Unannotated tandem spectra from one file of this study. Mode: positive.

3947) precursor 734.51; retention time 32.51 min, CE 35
- INTENSE, above 30% of base peak: 387.27, 258.15, 599.38, 714.40, 722.38, 500.33, 716.19, 671.19, 581.33, 715.24
- MODERATE, 5-30%: 482.38, 454.45, 724.70, 275.30, 240.04, 388.22, 369.12, 721.63, 583.93, 600.38, 353.16, 718.98

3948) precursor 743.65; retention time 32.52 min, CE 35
- INTENSE, above 30% of base peak: 387.31, 725.79, 258.06, 728.38, 599.57, 731.66, 734.11, 581.29, 724.80, 500.34
- MODERATE, 5-30%: 275.14, 482.27, 614.94, 730.84, 670.88, 353.40, 684.95, 240.22, 571.38, 615.96, 668.48, 679.58

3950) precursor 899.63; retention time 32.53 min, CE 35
- INTENSE, above 30% of base peak: 838.01, 881.22
- MODERATE, 5-30%: 814.98, 677.47, 818.31, 881.96, 537.30, 659.41
- FAINT, below 5%: 810.12, 782.70, 700.98, 828.90, 806.05, 887.38, 690.66, 329.32, 817.23, 833.12, 890.02

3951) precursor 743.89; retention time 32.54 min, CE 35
- INTENSE, above 30% of base peak: 387.27, 725.92, 258.12, 599.44, 500.35, 728.61, 731.48
- MODERATE, 5-30%: 581.40, 275.17, 734.93, 733.74, 671.08, 725.07, 482.30, 353.38, 454.25, 668.56, 240.11, 369.21, 615.19, 732.19, 627.34

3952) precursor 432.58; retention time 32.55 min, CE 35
- INTENSE, above 30% of base peak: 415.24, 423.06
- MODERATE, 5-30%: 414.59, 368.06, 388.13, 406.67, 388.95, 360.87, 413.81, 361.77, 423.93, 375.90, 416.79, 376.95, 358.00, 432.90, 304.81, 363.83, 387.12, 372.92, 339.71, 420.55

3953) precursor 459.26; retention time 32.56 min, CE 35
- INTENSE, above 30% of base peak: 450.03, 440.90, 414.81
- MODERATE, 5-30%: 402.74, 337.24, 441.94, 394.95, 417.49, 438.80, 444.28, 387.25, 401.89, 445.35, 332.00, 385.06, 450.89, 448.04, 415.82, 349.25, 391.19, 433.86, 446.99

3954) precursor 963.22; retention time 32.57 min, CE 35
- INTENSE, above 30% of base peak: 945.25, 705.47, 801.75
- MODERATE, 5-30%: 758.16, 889.50, 890.74, 714.52, 851.10, 706.57, 411.40, 820.43, 687.62, 946.08, 549.45, 567.33, 740.96, 948.15, 748.80, 671.02, 884.92, 897.39, 799.18

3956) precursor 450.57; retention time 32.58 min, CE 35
- INTENSE, above 30% of base peak: 363.75, 443.41, 339.67, 318.38, 405.73, 410.66, 302.80, 362.24, 330.24, 247.13, 333.73, 323.08
- MODERATE, 5-30%: 270.09, 364.41, 312.40, 275.01, 378.19, 440.73, 371.20, 329.34, 322.12, 344.57

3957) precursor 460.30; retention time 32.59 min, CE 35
- INTENSE, above 30% of base peak: 451.07, 441.66, 443.08, 459.94, 345.18, 442.27, 445.85, 445.01, 452.07
- MODERATE, 5-30%: 393.03, 415.27, 416.23, 388.91, 395.78, 446.81, 332.93, 448.01, 432.75, 403.04, 366.88, 417.07, 331.92

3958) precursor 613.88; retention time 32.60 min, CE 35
- INTENSE, above 30% of base peak: 601.67, 596.06, 486.51, 613.64, 541.98, 604.84, 485.82, 554.18, 603.03, 599.05, 595.18, 540.09, 569.97, 597.75
- MODERATE, 5-30%: 594.04, 546.39, 549.88, 499.32, 508.50, 357.29, 544.62, 538.81

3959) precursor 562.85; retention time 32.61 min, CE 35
- INTENSE, above 30% of base peak: 554.12, 553.36
- MODERATE, 5-30%: 544.81, 521.30, 504.96, 545.44, 498.23, 489.93, 496.01, 550.91, 447.35
- FAINT, below 5%: 499.03, 436.03, 480.58, 520.18, 522.06, 502.02, 503.95, 472.30

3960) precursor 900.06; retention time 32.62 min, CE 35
- INTENSE, above 30% of base peak: 838.04
- MODERATE, 5-30%: 814.92, 677.30, 659.50, 700.93, 881.85, 782.46, 818.61
- FAINT, below 5%: 828.95

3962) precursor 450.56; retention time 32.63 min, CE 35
- INTENSE, above 30% of base peak: 363.91, 318.36, 339.69, 405.65, 362.22, 443.21, 323.00, 410.73
- MODERATE, 5-30%: 247.10, 275.03, 302.85, 312.29, 330.24, 333.71, 356.50, 371.33, 270.18, 428.54, 440.90, 419.46, 393.64, 322.05

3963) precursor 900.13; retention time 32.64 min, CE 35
- INTENSE, above 30% of base peak: 838.02
- MODERATE, 5-30%: 814.92, 677.37, 659.38, 882.14, 818.85, 701.08
- FAINT, below 5%: 782.35, 881.38

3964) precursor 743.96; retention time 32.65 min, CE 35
- INTENSE, above 30% of base peak: 387.26, 258.08, 599.42, 500.28, 725.95, 731.62, 728.58
- MODERATE, 5-30%: 482.28, 670.90, 275.28, 581.43, 725.06, 369.36, 734.23, 668.48, 240.11, 627.58, 454.27, 727.81, 353.43, 571.47, 223.10

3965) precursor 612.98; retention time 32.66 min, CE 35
- INTENSE, above 30% of base peak: 594.92, 604.42, 601.54, 570.05, 603.67, 568.97, 545.10, 571.99, 600.54, 486.04, 597.92, 503.10
- MODERATE, 5-30%: 602.68, 498.39, 538.75, 595.80, 570.71, 483.99, 544.23, 540.41, 568.06, 532.43

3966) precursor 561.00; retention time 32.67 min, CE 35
- INTENSE, above 30% of base peak: 552.44, 520.28, 551.63, 543.48, 503.87
- MODERATE, 5-30%: 497.23, 494.98, 446.34, 471.81, 520.95, 414.32, 488.48, 405.31, 502.95, 542.32, 548.35
- FAINT, below 5%: 517.19, 545.17, 502.22, 454.44, 547.09, 496.51

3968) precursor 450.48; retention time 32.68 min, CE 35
- INTENSE, above 30% of base peak: 363.90, 318.31, 362.24, 339.61, 410.66
- MODERATE, 5-30%: 443.31, 405.65, 312.27, 323.06, 247.04, 275.10, 371.29, 302.76, 419.44, 428.38, 270.09, 356.62, 330.32, 333.67, 329.22, 441.09, 378.23

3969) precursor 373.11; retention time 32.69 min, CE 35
- INTENSE, above 30% of base peak: 246.92, 372.86, 355.10, 243.01, 362.96, 363.98, 245.92, 329.97, 316.95, 328.95, 344.87
- MODERATE, 5-30%: 362.07, 346.84, 245.00, 298.83, 328.30, 315.94, 301.76, 302.72, 262.77, 314.87, 308.90

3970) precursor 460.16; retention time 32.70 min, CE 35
- INTENSE, above 30% of base peak: 451.35, 445.56, 443.18, 442.10, 332.71, 450.63, 459.86, 345.29, 431.89, 447.75, 392.31, 416.09, 415.13
- MODERATE, 5-30%: 449.70, 446.46, 387.88, 416.86, 395.14, 274.96, 387.05, 404.08, 439.85

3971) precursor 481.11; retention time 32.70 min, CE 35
- INTENSE, above 30% of base peak: 347.04, 471.84, 462.71, 480.76, 353.89, 436.90, 472.47, 471.20, 420.65, 469.52, 407.54, 345.90, 393.45, 464.23, 307.00, 337.21, 463.35, 421.27, 438.88, 437.86, 466.15, 417.12

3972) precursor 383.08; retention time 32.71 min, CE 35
- INTENSE, above 30% of base peak: 232.88, 275.02, 364.83, 277.12, 354.70, 382.68, 248.91
- MODERATE, 5-30%: 124.88, 374.11, 325.00, 338.92, 214.98, 255.95, 357.08, 325.94, 294.92, 247.08, 293.13, 308.99, 376.43, 312.19, 294.19

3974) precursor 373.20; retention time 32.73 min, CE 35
- INTENSE, above 30% of base peak: 247.01, 372.95, 246.22, 329.05, 355.04, 363.92
- MODERATE, 5-30%: 362.78, 242.97, 329.99, 244.95, 316.80, 358.50, 299.90, 357.26, 360.74, 328.13, 308.85, 298.91, 314.77, 264.76, 327.03, 344.81

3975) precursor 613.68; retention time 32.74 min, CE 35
- INTENSE, above 30% of base peak: 595.86, 604.12, 486.40, 601.30, 596.71, 485.33, 613.74
- MODERATE, 5-30%: 548.91, 553.10, 602.21, 544.70, 594.08, 549.88, 573.66, 543.96, 570.74, 598.61, 540.02, 572.13, 504.67, 478.98, 552.12

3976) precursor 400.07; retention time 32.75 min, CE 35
- INTENSE, above 30% of base peak: 337.13, 390.75, 382.20, 399.85, 214.95, 340.17, 355.17, 339.26, 341.79, 357.01, 358.05, 356.16, 391.91, 328.99
- MODERATE, 5-30%: 343.87, 372.09, 265.96, 393.95, 270.22, 326.00, 373.92, 284.12

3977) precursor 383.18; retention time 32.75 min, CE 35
- INTENSE, above 30% of base peak: 232.96, 354.74, 274.94, 277.06, 365.07, 382.90
- MODERATE, 5-30%: 339.02, 249.03, 258.99, 326.91, 203.01, 274.01, 365.86, 293.11, 124.83, 292.49, 247.03, 375.15, 339.89, 319.07, 256.83, 307.02

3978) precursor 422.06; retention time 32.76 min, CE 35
- INTENSE, above 30% of base peak: 412.62, 377.77, 404.14, 421.92, 268.62, 331.88, 413.67, 378.87, 349.06
- MODERATE, 5-30%: 403.15, 286.72, 256.85, 352.91, 333.05, 347.03, 394.11, 208.93, 380.54, 396.84, 337.21, 405.21, 394.89

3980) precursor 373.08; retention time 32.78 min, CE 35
- INTENSE, above 30% of base peak: 373.00, 247.02, 328.70, 355.04, 363.94, 316.91, 245.92, 243.07, 330.06, 362.83, 344.90, 309.03, 345.89
- MODERATE, 5-30%: 263.53, 347.97, 355.89, 304.23, 346.80, 300.82, 299.02, 245.14, 259.27

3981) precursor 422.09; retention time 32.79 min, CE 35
- INTENSE, above 30% of base peak: 378.14, 404.14, 421.77, 412.76, 377.38, 403.09, 331.90, 413.83, 363.73, 412.11, 395.69, 365.91
- MODERATE, 5-30%: 378.91, 312.29, 357.42, 208.91, 394.88, 393.67, 287.01, 366.99, 303.39, 379.87

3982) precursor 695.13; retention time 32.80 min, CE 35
- INTENSE, above 30% of base peak: 685.94
- MODERATE, 5-30%: 588.45, 473.35, 555.16, 676.96, 677.60
- FAINT, below 5%: 686.57, 537.18, 353.12, 460.39, 630.51, 570.50

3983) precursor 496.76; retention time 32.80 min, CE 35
- INTENSE, above 30% of base peak: 479.08, 487.13, 436.05, 368.84, 453.34, 406.96, 424.00, 496.87, 478.10, 481.32, 421.92, 424.88, 437.18, 487.80, 488.74, 476.07, 451.43, 386.64, 376.84, 435.09, 370.07
- MODERATE, 5-30%: 485.04

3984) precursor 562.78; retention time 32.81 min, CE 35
- INTENSE, above 30% of base peak: 553.99, 553.36
- MODERATE, 5-30%: 521.17, 544.91, 504.63, 498.30, 544.28, 545.51, 447.27
- FAINT, below 5%: 522.03, 505.47, 490.00, 489.22, 472.81, 496.06, 520.06, 471.38, 550.14, 518.41

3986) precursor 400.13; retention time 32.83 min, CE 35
- INTENSE, above 30% of base peak: 337.04, 382.12, 390.80, 355.07, 387.92, 355.87, 215.01, 356.87, 399.84, 338.95, 312.38, 335.35, 373.86, 326.06, 232.45, 343.99, 385.08, 374.85, 340.00, 266.07, 333.26, 327.09

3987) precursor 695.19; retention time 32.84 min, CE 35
- INTENSE, above 30% of base peak: 685.97
- MODERATE, 5-30%: 588.53, 677.14, 473.54, 555.08
- FAINT, below 5%: 686.57, 630.49, 537.28, 566.33, 621.84

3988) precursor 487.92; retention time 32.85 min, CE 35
- INTENSE, above 30% of base peak: 479.54, 478.61, 470.23, 354.00, 352.09
- MODERATE, 5-30%: 423.89, 487.90, 443.98, 475.77, 443.07, 360.96, 378.84, 430.83, 468.44, 427.07, 469.49, 414.81, 433.02, 338.52, 413.79, 396.13, 471.29

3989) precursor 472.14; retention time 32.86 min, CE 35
- INTENSE, above 30% of base peak: 453.55, 463.01, 454.40, 455.29, 456.80, 472.08, 379.57, 383.11, 427.87, 399.10, 344.90, 459.86, 286.96, 402.57
- MODERATE, 5-30%: 414.78, 462.18, 357.05, 412.91, 405.70, 352.19, 460.74, 338.18

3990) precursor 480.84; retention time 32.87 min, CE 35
- INTENSE, above 30% of base peak: 346.00, 471.51, 347.02, 463.09, 480.69, 462.15, 421.02, 472.22, 345.35, 469.20, 464.26, 465.35, 436.30
- MODERATE, 5-30%: 406.88, 466.24, 306.99, 437.10, 419.91, 408.05, 400.06, 391.03, 414.62

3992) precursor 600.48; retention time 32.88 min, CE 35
- INTENSE, above 30% of base peak: 559.03
- MODERATE, 5-30%: 534.54, 467.83, 477.00, 537.89
- FAINT, below 5%: 509.02

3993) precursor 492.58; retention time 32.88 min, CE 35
- INTENSE, above 30% of base peak: 473.96, 475.13, 483.46, 492.79, 449.09, 420.11, 365.07, 363.96, 484.47, 431.82, 428.61, 464.68, 435.11, 447.97
- MODERATE, 5-30%: 435.82, 429.79, 355.32, 418.00, 482.71, 436.92, 480.70, 427.99

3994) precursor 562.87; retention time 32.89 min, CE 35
- INTENSE, above 30% of base peak: 553.64
- MODERATE, 5-30%: 554.52, 545.09, 505.07, 521.20, 498.30, 544.25
- FAINT, below 5%: 447.22, 521.99, 501.75, 472.98

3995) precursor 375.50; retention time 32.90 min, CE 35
- INTENSE, above 30% of base peak: 247.95, 332.06, 331.15, 249.04, 357.05, 363.65, 318.93, 358.08, 375.72, 365.82, 320.05, 330.33, 366.84, 307.05, 246.81, 346.89, 316.00, 311.01
- MODERATE, 5-30%: 369.73, 264.82, 317.73, 217.98

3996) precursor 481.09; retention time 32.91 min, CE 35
- INTENSE, above 30% of base peak: 472.09, 462.97, 346.89, 421.12, 480.72, 464.06, 464.96, 346.17, 437.03, 408.79, 452.85, 436.17, 460.59, 437.91, 417.33
- MODERATE, 5-30%: 354.06, 471.16, 330.91, 407.54, 406.93, 374.88, 466.24

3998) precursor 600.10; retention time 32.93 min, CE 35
- INTENSE, above 30% of base peak: 485.21, 590.65
- MODERATE, 5-30%: 559.17, 467.29, 582.38, 468.32, 530.83, 477.01, 581.62, 587.79, 537.87, 534.34, 531.62, 591.45, 421.77, 472.94
- FAINT, below 5%: 557.32, 583.41, 508.94, 555.80, 579.60, 525.33

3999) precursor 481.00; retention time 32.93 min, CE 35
- INTENSE, above 30% of base peak: 471.61, 346.95, 463.01, 480.85, 436.75, 421.26, 406.93, 374.87, 468.99, 464.61, 346.01
- MODERATE, 5-30%: 345.11, 416.93, 462.12, 470.68, 424.95, 460.69, 397.35, 408.84, 362.87, 452.75, 418.13

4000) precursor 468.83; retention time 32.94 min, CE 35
- INTENSE, above 30% of base peak: 459.50, 468.67, 450.34, 451.21, 457.26, 283.82, 453.51, 456.50, 425.11, 378.81, 424.18
- MODERATE, 5-30%: 333.95, 452.34, 449.22, 454.32, 341.55, 404.00, 410.95, 319.14, 408.11, 359.80, 301.93

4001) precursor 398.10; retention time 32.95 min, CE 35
- INTENSE, above 30% of base peak: 380.28, 337.23, 354.96, 397.87, 388.73, 338.12, 354.02, 372.77
- MODERATE, 5-30%: 379.37, 325.90, 383.01, 370.90, 389.59, 353.26, 335.10, 324.41, 371.79, 381.36, 271.06, 341.82, 263.91, 247.94

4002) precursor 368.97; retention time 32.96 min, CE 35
- INTENSE, above 30% of base peak: 242.87, 368.77, 311.86, 241.87, 310.74, 351.01, 259.73
- MODERATE, 5-30%: 359.09, 325.27, 328.82, 327.22, 324.26, 350.23, 296.17, 329.78, 359.72, 362.51, 294.92, 344.88, 340.88, 351.79, 313.80

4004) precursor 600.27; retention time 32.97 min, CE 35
- INTENSE, above 30% of base peak: 559.03, 467.67
- MODERATE, 5-30%: 534.45, 476.91, 485.30, 537.72, 591.25
- FAINT, below 5%: 582.17, 508.91

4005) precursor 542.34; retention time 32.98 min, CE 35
- INTENSE, above 30% of base peak: 524.80, 427.44, 317.29, 204.11, 533.25
- MODERATE, 5-30%: 428.32, 533.96, 474.17, 475.15, 230.95, 501.37, 186.08, 484.91, 345.11, 502.14, 475.77
- FAINT, below 5%: 327.38, 483.72, 467.11, 410.27, 299.32, 187.13

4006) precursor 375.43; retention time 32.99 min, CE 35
- INTENSE, above 30% of base peak: 247.95, 357.13, 331.90, 331.01, 248.96, 319.00, 375.75, 349.09, 346.89, 118.80, 368.96, 246.83, 311.15, 306.97, 348.11
- MODERATE, 5-30%: 333.15, 358.27, 362.93, 309.07, 363.89, 266.82, 364.97

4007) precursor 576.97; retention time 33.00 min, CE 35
- INTENSE, above 30% of base peak: 567.68, 559.19, 564.66, 558.35, 512.26
- MODERATE, 5-30%: 568.62, 567.05, 515.90, 560.33, 452.76, 576.63, 513.28, 565.62, 563.42, 561.38, 556.50, 508.92, 532.15, 471.13, 448.77, 502.27, 557.20

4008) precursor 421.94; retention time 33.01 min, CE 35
- INTENSE, above 30% of base peak: 412.47, 402.96, 377.84, 286.84, 404.13, 346.97, 376.99, 331.86, 378.88, 330.83, 357.04, 360.03, 361.02, 349.06, 421.91, 366.81
- MODERATE, 5-30%: 413.28, 250.77, 393.00, 256.89, 312.77, 349.73

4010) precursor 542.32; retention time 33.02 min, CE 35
- INTENSE, above 30% of base peak: 524.81, 427.32, 317.29, 204.07, 533.59
- MODERATE, 5-30%: 428.22, 474.19, 501.60, 185.98, 475.15, 532.74, 483.99, 327.04, 231.01, 484.90
- FAINT, below 5%: 345.18, 476.18, 523.71, 395.46, 426.22, 185.01, 299.28

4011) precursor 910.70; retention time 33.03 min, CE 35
- INTENSE, above 30% of base peak: 817.94
- FAINT, below 5%: 846.57, 892.19

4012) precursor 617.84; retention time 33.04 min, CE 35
- INTENSE, above 30% of base peak: 549.34, 608.68, 605.69, 600.28, 609.42, 599.35, 540.53, 491.01, 549.95
- MODERATE, 5-30%: 557.25, 553.54, 481.32, 539.00, 556.08, 573.42, 576.51, 489.93, 607.66, 544.04, 496.66, 542.51, 499.59

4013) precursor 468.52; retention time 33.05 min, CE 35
- INTENSE, above 30% of base peak: 459.43, 450.86, 425.22, 450.01, 423.82, 377.94, 458.74, 403.82, 395.22, 379.00, 334.03, 456.32, 393.88, 453.32, 341.06
- MODERATE, 5-30%: 411.13, 460.61, 426.30, 397.12, 405.12, 439.92, 468.79

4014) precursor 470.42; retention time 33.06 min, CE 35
- INTENSE, above 30% of base peak: 342.94, 284.86, 461.34, 452.12, 406.30
- MODERATE, 5-30%: 425.72, 452.98, 377.89, 380.94, 408.32, 314.84, 455.38, 463.84, 426.87, 458.62, 424.83, 396.11, 410.03, 457.71, 352.05, 411.04, 413.56

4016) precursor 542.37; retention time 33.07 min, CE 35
- INTENSE, above 30% of base peak: 427.39, 317.28, 525.02, 204.05, 533.61, 524.29
- MODERATE, 5-30%: 428.39, 474.28, 501.59, 484.98, 475.20, 230.85, 185.99, 476.16, 327.19
- FAINT, below 5%: 532.45, 345.23, 299.21, 484.01, 187.01, 318.38, 410.36

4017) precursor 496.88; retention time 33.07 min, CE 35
- INTENSE, above 30% of base peak: 479.11, 488.01, 477.99, 406.87, 487.31, 437.03, 496.79, 424.90, 453.01, 368.95, 436.27, 420.98, 485.31
- MODERATE, 5-30%: 435.42, 423.89, 489.00, 423.02, 452.07, 362.04, 377.12, 440.12, 413.24

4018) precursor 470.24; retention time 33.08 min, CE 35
- INTENSE, above 30% of base peak: 342.83, 284.95
- MODERATE, 5-30%: 458.02, 452.44, 378.04, 460.85, 381.04, 451.73, 411.35, 426.21, 314.93, 470.15, 425.28, 461.70, 405.91, 458.93, 395.73, 302.70, 427.05, 406.62, 459.87, 454.65
